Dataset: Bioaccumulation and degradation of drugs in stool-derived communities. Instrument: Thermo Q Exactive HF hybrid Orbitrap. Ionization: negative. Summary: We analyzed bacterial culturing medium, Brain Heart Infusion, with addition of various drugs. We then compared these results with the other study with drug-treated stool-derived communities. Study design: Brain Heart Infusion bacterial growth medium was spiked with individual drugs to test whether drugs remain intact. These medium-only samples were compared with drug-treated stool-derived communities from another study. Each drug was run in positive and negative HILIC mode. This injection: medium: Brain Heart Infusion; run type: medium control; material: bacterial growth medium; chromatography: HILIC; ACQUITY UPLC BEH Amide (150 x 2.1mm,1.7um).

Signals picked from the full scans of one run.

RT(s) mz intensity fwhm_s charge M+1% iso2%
115 342.998 3.8e5 3 - - -
115 458.157 3.6e5 3 1 34 -
115 363.029 3.5e5 4 - - -
115 299.080 3.1e5 4 - - -
115 631.215 2.9e5 3 1 32 -
115 497.168 2.4e5 3 1 28 -
115 291.018 2.3e5 3 - - -
115 392.122 2.1e5 3 - - -
115 301.078 1.3e5 3 - - -
115 381.019 1.2e5 4 - - -
115 404.032 1.1e5 3 - - -
115 450.038 1.1e5 3 1 46 -
115 267.010 1.1e5 16 - - -
115 349.013 1.0e5 10 - - -
115 395.143 1.3e6 3 1 15 -
115 75.008 8.7e5 3 - - -
115 319.140 5.3e5 3 1 21 -
115 359.121 4.8e5 3 - - -
115 198.065 3.8e5 3 - - -
115 561.104 2.1e5 3 - - -
115 845.246 1.4e5 3 1 63 -
115 264.308 1.3e5 3 - - -
115 283.094 1.1e5 3 - - -
115 331.079 1.1e5 2 - - -
115 66.027 9.3e4 3 - - -
116 415.137 1.3e6 3 1 23 -
116 310.116 1.2e6 3 1 14 -
116 65.777 6.7e5 3 - - -
116 65.775 5.9e5 3 - - -
116 127.050 3.4e5 3 - - -
116 549.197 3.2e5 3 1 27 -
116 349.102 2.3e5 2 - - -
116 331.091 2.2e5 6 - - -
116 627.140 2.1e5 3 - - -
116 574.227 2.0e5 2 - - -
116 294.102 1.8e5 3 - - -
116 565.179 1.7e5 3 - - -
116 316.195 1.4e5 2 - - -
116 261.908 1.3e5 3 - - -
116 140.046 1.3e5 3 - - -
